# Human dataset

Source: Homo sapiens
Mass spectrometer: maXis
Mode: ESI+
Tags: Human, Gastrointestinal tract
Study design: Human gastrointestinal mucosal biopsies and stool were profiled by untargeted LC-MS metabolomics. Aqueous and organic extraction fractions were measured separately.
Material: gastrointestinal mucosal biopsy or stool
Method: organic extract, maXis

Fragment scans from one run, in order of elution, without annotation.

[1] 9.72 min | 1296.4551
146.9684/69
168.0454/74
184.0532/239
204.0677/76
637.2385/62
659.2187/999
660.2255/314
661.2233/144
786.5193/92
787.5244/68

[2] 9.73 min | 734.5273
124.9949/56
184.0624/999
185.0652/116
339.2707/105
341.2909/44
591.4983/90
591.5356/60
592.5089/47
593.5100/48
734.5262/52

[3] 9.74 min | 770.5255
163.1356/68
184.0623/999
185.0641/90
194.9924/68
203.1681/70
339.2687/160
341.2829/137
627.4996/118
629.5137/351
630.5220/80

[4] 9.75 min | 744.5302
184.0662/999
185.0700/89
267.2553/93
306.2615/87
310.3073/74
337.2622/80
603.5125/704
604.5159/321
605.5236/218
606.5253/79

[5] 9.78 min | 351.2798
95.0831/322
107.0840/278
109.0988/167
123.0784/196
123.1103/205
167.1384/334
193.1533/211
230.1298/240
333.2685/253
351.2798/999

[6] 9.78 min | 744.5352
98.9833/59
109.0967/55
184.0678/999
185.0710/115
263.2327/60
306.2719/79
341.2983/99
603.5190/731
604.5236/335
605.5274/155

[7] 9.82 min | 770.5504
133.0939/68
146.9746/54
184.0678/999
194.9969/52
203.1772/54
341.2924/86
627.5172/57
628.5178/101
629.5319/281
630.5347/130

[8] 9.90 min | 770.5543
95.0838/51
146.9804/66
184.0690/999
185.0724/91
339.2838/56
341.3044/48
627.5244/134
629.5376/261
630.5405/167
631.5499/49

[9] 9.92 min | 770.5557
119.0818/45
146.9792/59
184.0692/999
194.9985/54
339.2914/65
340.2873/54
341.2987/78
627.5188/129
629.5350/244
630.5389/137

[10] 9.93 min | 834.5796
146.9779/164
184.0691/999
185.0718/69
649.4998/111
651.5131/85
652.5158/92
775.5072/65
776.5988/66
832.5659/89
834.5863/106

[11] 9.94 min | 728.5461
184.0674/131
294.3081/132
307.2947/101
308.2908/99
337.2671/999
338.2701/330
339.2827/459
340.2828/132
392.2853/234
591.5262/123

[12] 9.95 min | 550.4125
155.0077/140
184.0692/176
260.1662/134
334.1603/147
378.4034/999
379.4091/261
380.4102/135
396.4155/318
507.3603/163
550.4081/183

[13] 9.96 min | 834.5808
146.9786/211
184.0697/999
649.5029/107
651.5174/110
652.5191/94
652.5876/98
653.5310/95
775.5120/129
832.5656/87
834.5793/153

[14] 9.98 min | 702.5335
184.0703/999
185.0711/133
247.2398/100
266.2829/100
313.2670/161
314.2673/79
337.2626/89
339.2845/390
340.2874/123
660.2755/77

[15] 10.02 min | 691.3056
151.1098/40
184.0681/39
195.0315/30
235.0595/30
308.9096/32
509.2102/28
559.2224/34
676.0636/31
689.3365/29
691.3040/999

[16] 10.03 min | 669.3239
181.0222/425
184.0689/283
245.0914/210
301.1507/252
369.1776/999
557.1986/354
613.2565/352
614.2618/210
622.0212/350
669.3294/291

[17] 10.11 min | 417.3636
111.1156/104
114.0960/99
121.0876/105
129.0674/97
151.0721/999
309.2991/99
311.2926/189
338.1903/176
340.2075/115
366.3331/104

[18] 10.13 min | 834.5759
124.9964/67
146.9781/275
184.0694/999
185.0724/93
649.5035/119
651.5176/141
652.5941/57
775.5068/98
832.5679/98
834.5770/183

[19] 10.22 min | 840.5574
184.0702/999
185.0711/122
655.5614/190
656.4784/87
656.5604/104
657.4933/161
658.5007/176
781.4838/164
782.4820/84
840.5571/112

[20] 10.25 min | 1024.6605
252.2638/81
264.2634/999
265.2668/208
282.2726/148
490.4893/73
502.4893/186
520.4990/816
521.5029/416
522.5048/70
1006.6472/88

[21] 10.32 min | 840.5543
184.0693/999
655.4797/125
655.5551/271
656.4860/85
656.5576/134
657.5626/79
691.3773/99
750.4585/82
751.4579/80
779.4764/77

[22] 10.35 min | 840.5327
146.9733/79
184.0644/999
185.0674/67
402.2833/54
567.3787/54
655.4584/76
655.5372/255
656.5383/74
691.3585/72
750.4327/110

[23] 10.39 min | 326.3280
102.0865/208
116.0998/66
156.1342/69
209.0886/69
215.8756/92
256.2522/654
256.3081/70
257.2552/84
285.2804/76
326.3283/999

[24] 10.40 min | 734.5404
184.0654/999
264.2580/89
282.2661/179
283.2712/100
536.4774/86
554.4922/233
555.4946/99
572.5037/138
591.5084/86
591.5358/80

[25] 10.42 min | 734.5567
184.0689/999
185.0722/101
264.2613/182
282.2726/487
300.2855/213
536.4890/141
554.5005/618
555.5046/158
572.5107/226
573.5167/175

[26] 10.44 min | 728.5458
184.0688/127
263.2304/117
294.3082/144
307.2942/118
337.2677/999
338.2711/258
339.2828/362
392.2838/159
393.2859/95
587.5288/99

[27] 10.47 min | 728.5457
135.1143/66
161.1278/59
184.0683/95
294.3098/60
307.2924/95
337.2675/999
338.2714/309
339.2827/259
340.2837/57
392.2849/264

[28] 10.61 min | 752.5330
184.0665/999
185.0699/232
203.1709/106
294.3043/111
337.2627/101
361.2615/390
362.2641/152
363.2745/124
392.2786/126
613.5352/103

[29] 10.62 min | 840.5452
146.9764/44
184.0665/999
185.0700/70
653.5273/46
655.4699/64
655.5404/256
656.5490/120
657.5526/42
778.5760/47
837.6580/40

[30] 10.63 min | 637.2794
151.0103/38
184.0658/56
239.0377/61
271.1970/63
393.0677/36
449.1308/351
450.1329/90
525.1538/42
581.2200/205
637.2803/999

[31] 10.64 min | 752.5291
184.0656/999
185.0687/186
203.1715/105
337.2578/90
361.2577/452
362.2625/104
392.2762/137
613.5318/100
749.5900/77
750.5152/75

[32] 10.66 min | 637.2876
184.0678/84
215.1388/59
271.1936/73
287.1317/75
353.1715/48
449.1346/252
450.1380/97
581.2269/139
582.2334/63
637.2886/999

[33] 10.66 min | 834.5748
146.9766/225
184.0679/999
185.0700/76
649.4981/58
651.5138/154
652.5131/65
652.5762/59
756.5363/59
775.5042/101
834.5740/148

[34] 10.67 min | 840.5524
124.9970/38
146.9752/33
184.0674/999
185.0712/69
186.0740/33
341.3003/43
655.5473/298
656.5483/130
757.5416/49
837.6559/48

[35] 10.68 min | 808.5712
146.9795/449
184.0705/999
603.5250/109
604.5287/67
625.5078/300
626.5103/120
627.5130/31
749.4974/273
750.5023/93
808.5699/335

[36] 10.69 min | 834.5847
146.9792/239
184.0705/999
629.5397/76
651.5248/161
652.5898/86
756.5483/63
775.5117/139
776.5127/68
776.5836/54
834.5836/129

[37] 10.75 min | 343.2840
98.9810/114
105.0155/84
125.0011/168
126.0070/65
184.0722/999
185.0771/88
256.2635/93
264.2661/799
265.2706/279
341.3674/105

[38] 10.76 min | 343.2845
98.9827/57
104.1070/47
124.9994/164
126.0003/68
184.0714/999
185.0759/73
186.1123/43
186.2235/52
264.2679/641
265.2698/218

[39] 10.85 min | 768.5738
146.9798/282
184.0719/999
341.2976/133
627.5321/177
629.5455/191
707.4953/147
709.5074/147
711.5265/105
766.5684/88
768.5845/118

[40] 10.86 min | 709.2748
124.9993/36
184.0722/999
185.0759/356
186.0769/192
187.0782/33
709.2800/96

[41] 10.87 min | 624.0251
393.9654/38
475.9861/36
477.9828/64
539.9990/160
558.0079/48
622.0216/999

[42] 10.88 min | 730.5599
184.0706/571
263.2346/90
294.3109/112
307.2892/173
337.2686/999
338.2738/358
339.2845/305
340.2862/106
392.2891/137
587.5330/124

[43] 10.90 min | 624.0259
393.9647/37
455.9810/31
475.9857/34
477.9835/50
539.9988/137
558.0083/40
622.0222/999

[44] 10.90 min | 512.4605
128.9841/103
134.9550/101
137.1367/111
141.1625/121
144.0656/100
187.1205/105
259.1588/103
333.3466/111
453.3857/224
512.4593/999

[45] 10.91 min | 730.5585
135.1151/106
184.0696/614
294.3114/91
307.2945/145
337.2689/999
338.2710/357
339.2837/292
392.2852/170
587.5383/136
589.5468/98

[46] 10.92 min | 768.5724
146.9789/301
184.0702/999
341.3029/293
627.5240/269
628.5298/195
629.5427/329
630.5438/210
709.5038/315
711.5258/174
768.5803/309

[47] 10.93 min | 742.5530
123.1152/37
146.9791/62
184.0709/999
185.0744/62
601.5031/39
603.5262/217
604.5321/95
605.5403/126
683.4903/69
740.5534/34

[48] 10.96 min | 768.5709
146.9785/374
184.0707/999
341.3003/193
361.2655/145
627.5274/229
629.5430/376
630.5472/159
709.5078/191
710.5092/153
711.5269/149

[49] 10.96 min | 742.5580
146.9793/38
184.0706/999
537.5178/32
603.5273/217
604.5296/85
605.5425/116
683.4894/36
742.5598/39

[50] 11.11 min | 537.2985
184.0725/81
191.1731/67
241.1355/86
264.2601/132
265.8546/87
282.2663/126
300.2833/140
357.1704/69
486.7559/71
537.2980/999

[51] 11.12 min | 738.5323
109.0984/25
184.0691/345
185.0713/37
186.0734/25
230.0429/25
484.3189/51
597.4680/30
601.5042/24
683.4728/33
738.5319/999

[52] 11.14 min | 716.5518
184.0686/154
252.2630/224
264.2628/999
265.2652/213
282.2729/118
506.4817/74
518.4812/237
519.4845/91
536.4916/153
698.5411/60

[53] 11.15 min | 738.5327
124.9953/31
184.0691/457
185.0712/43
186.0741/31
203.0435/30
484.3145/32
537.5121/33
683.4731/39
735.5516/28
738.5328/999

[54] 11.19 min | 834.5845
146.9793/360
184.0699/999
185.0725/96
629.5382/106
630.5424/45
651.5200/300
652.5209/152
775.5120/263
776.5176/84
834.5836/357

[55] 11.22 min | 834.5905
146.9797/384
184.0712/999
185.0736/58
629.5445/101
651.5250/315
652.5280/130
775.5157/256
776.5219/127
777.5204/65
834.5913/448

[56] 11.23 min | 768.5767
146.9805/213
184.0710/999
341.3020/105
563.5348/174
629.5471/104
709.5065/277
710.5117/127
711.5217/109
766.5708/85
768.5835/270

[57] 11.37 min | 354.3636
124.9964/80
130.1199/52
172.1645/53
184.0692/385
185.0696/51
230.1338/56
264.2565/56
284.2870/310
285.2949/97
354.3642/999

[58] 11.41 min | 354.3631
111.1124/73
124.9977/59
157.0186/46
184.0674/247
187.1809/47
231.1408/39
264.2591/46
284.2857/592
285.2940/83
354.3626/999

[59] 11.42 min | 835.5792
124.9948/53
146.9774/188
184.0685/999
185.0710/136
629.5320/69
651.5140/186
652.5176/72
775.5027/167
776.5086/57
835.5813/105

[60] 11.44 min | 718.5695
184.0691/999
185.0708/77
264.2634/44
266.2768/52
272.2518/42
284.2877/73
538.5052/352
539.5086/112
556.5156/87
557.5204/37

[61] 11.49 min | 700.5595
184.0702/265
252.2645/110
264.2632/999
265.2659/175
282.2747/135
502.4846/61
520.4967/144
521.5002/75
682.5513/70
683.5554/57

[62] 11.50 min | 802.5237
146.9787/141
184.0705/999
185.0738/93
337.2660/50
619.4598/154
620.4647/116
621.4669/43
743.4516/115
744.4575/55
802.5235/132

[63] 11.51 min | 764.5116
133.0984/67
184.0701/999
185.0739/104
282.2745/98
337.2697/112
582.5356/112
623.4943/349
624.4963/188
625.5041/89
709.5050/80

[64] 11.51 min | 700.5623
184.0700/297
252.2652/130
264.2639/999
265.2667/242
266.2686/66
282.2742/203
502.4897/127
520.4998/123
521.5036/103
682.5537/67

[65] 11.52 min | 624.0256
393.9641/30
475.9871/36
477.9828/53
539.9987/122
558.0082/44
622.0214/999
624.0244/31

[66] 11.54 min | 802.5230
146.9799/279
184.0704/999
185.0722/101
313.2689/67
597.4777/66
619.4597/433
620.4622/145
743.4507/250
744.4513/122
802.5229/249

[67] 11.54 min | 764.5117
184.0703/999
185.0735/126
282.2726/89
337.2676/249
338.2744/77
361.2657/95
582.5354/140
583.5370/85
623.4933/565
624.4975/289

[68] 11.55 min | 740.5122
184.0701/602
263.2304/98
306.2741/103
337.2671/78
597.4753/147
598.4805/84
599.4936/999
600.4980/391
601.5016/160
603.5238/97

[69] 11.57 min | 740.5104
109.0998/86
184.0696/400
263.2319/153
306.2715/141
337.2690/107
597.4774/98
599.4930/999
600.4971/370
601.5022/121
603.5273/85

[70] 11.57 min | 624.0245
393.9651/35
413.9710/31
475.9855/33
477.9807/55
539.9976/144
558.0085/51
622.0201/999

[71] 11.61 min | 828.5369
146.9786/265
184.0697/999
185.0732/62
623.4919/51
624.4966/46
645.4740/267
646.4757/126
769.4647/138
770.4693/85
828.5348/191

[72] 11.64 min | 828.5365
146.9788/614
184.0693/999
337.2686/74
623.4888/100
645.4739/644
646.4763/274
647.4799/76
769.4655/421
770.4651/166
828.5358/496

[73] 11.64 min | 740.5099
95.0844/96
109.0993/65
184.0692/757
263.2310/168
306.2723/103
337.2680/126
599.4919/999
600.4963/560
601.5003/137
603.5175/111

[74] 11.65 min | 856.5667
124.9966/44
184.0694/999
185.0725/98
283.0136/134
313.2654/104
599.4926/192
600.4947/65
856.5674/39

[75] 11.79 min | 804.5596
146.9830/202
184.0752/999
185.0782/57
599.5089/54
621.4919/140
622.4949/55
745.4865/97
746.4886/42
804.5590/109

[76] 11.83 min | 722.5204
133.1008/71
184.0755/999
185.0789/174
266.2855/91
279.2719/77
359.2633/302
360.2663/63
361.2775/91
364.2664/147
720.6085/52

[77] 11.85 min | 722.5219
95.0871/83
131.0852/81
184.0754/999
185.0784/79
279.2747/76
359.2627/446
360.2670/182
361.2794/98
364.2677/97
581.5025/79

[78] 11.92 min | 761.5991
184.0763/999
185.0782/95
239.2417/38
313.2790/39
354.2845/44
623.5143/512
624.5165/138

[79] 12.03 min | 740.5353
184.0758/168
203.1825/102
239.2401/68
313.2787/491
314.2808/122
330.2836/98
361.2782/45
599.5134/999
600.5160/451
601.5198/104

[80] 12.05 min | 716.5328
123.1192/62
184.0766/325
239.2397/94
263.2398/47
306.2846/83
313.2772/47
337.2789/75
575.5124/999
576.5139/397
577.5217/138

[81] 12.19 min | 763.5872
184.0711/999
185.0736/238
186.0746/108
760.5640/54

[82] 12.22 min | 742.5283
184.0706/161
263.2333/61
265.2488/78
313.2701/69
337.2725/71
599.4945/126
601.5103/999
602.5143/478
603.5225/238
605.5439/208

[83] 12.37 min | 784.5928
125.0004/48
184.0767/999
185.0774/135
784.5902/137

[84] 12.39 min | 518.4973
135.1161/52
219.0122/57
250.2544/143
251.2550/80
262.2544/999
263.2580/214
264.2729/102
265.2796/52
280.2660/98
515.3799/65

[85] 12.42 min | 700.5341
95.0867/106
109.1030/74
184.0761/57
263.2366/71
279.2707/131
313.2726/56
337.2771/999
338.2798/280
339.2889/86
364.2663/143

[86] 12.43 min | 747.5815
184.0745/999
265.2559/63
361.2762/306
364.2627/59
387.2924/220
390.2798/106
603.5377/71
605.5561/507
606.5609/229
607.5623/65

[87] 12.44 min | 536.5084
250.2570/214
251.2560/92
252.2692/149
262.2546/999
263.2565/271
264.2713/227
265.2732/63
280.2635/168
282.2833/94
518.5032/83

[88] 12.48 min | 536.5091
147.1176/166
180.0394/141
252.2689/166
256.2671/241
262.2553/999
263.2572/371
264.2712/559
265.2755/165
280.2662/125
282.2903/183

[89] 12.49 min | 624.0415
393.9739/43
475.9975/38
477.9936/57
540.0126/146
558.0223/50
622.0374/999
624.0410/33

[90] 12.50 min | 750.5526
184.0754/411
203.1813/102
269.2301/100
292.3057/88
361.2775/999
362.2806/259
387.2938/233
390.2811/275
606.5593/124
609.5300/113

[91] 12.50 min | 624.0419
393.9736/34
455.9925/31
475.9982/34
477.9950/54
540.0129/128
558.0220/57
622.0377/999

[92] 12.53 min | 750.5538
119.0863/108
133.1022/95
184.0752/449
203.1815/149
292.3030/100
361.2785/999
362.2807/279
387.2938/184
390.2811/287
609.5286/113

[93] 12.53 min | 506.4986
121.1085/91
167.0896/71
181.0360/83
250.2557/999
251.2562/182
264.2676/171
268.2661/343
365.2675/69
379.0721/69
441.8087/78

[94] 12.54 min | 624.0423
393.9742/36
455.9940/31
476.0015/33
477.9955/63
540.0134/123
558.0248/42
622.0388/999

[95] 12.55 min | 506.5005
238.2572/124
250.2560/999
251.2596/255
252.2636/68
264.2718/154
265.2741/49
268.2676/147
269.2731/79
367.3222/34
504.3889/30

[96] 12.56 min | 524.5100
238.2552/117
250.2562/999
251.2596/176
264.2712/94
268.2668/165
269.2698/34
506.5010/33

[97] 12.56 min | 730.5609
184.0751/959
263.2379/187
337.2776/441
338.2806/235
339.2936/707
392.2957/361
587.5366/250
589.5268/999
590.5297/445
591.5296/194

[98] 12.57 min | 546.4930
95.0908/110
184.0742/79
209.1085/70
264.2697/157
283.1089/69
326.2516/109
490.3056/66
534.8855/61
544.1056/69
546.4952/999

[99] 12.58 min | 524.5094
238.2554/122
250.2560/999
251.2591/190
264.2710/100
268.2662/170
269.2692/32

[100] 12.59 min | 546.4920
127.1138/157
164.1324/129
165.0939/124
229.2075/127
264.2683/129
294.0385/140
296.1864/127
325.3112/124
490.4812/117
546.4918/999
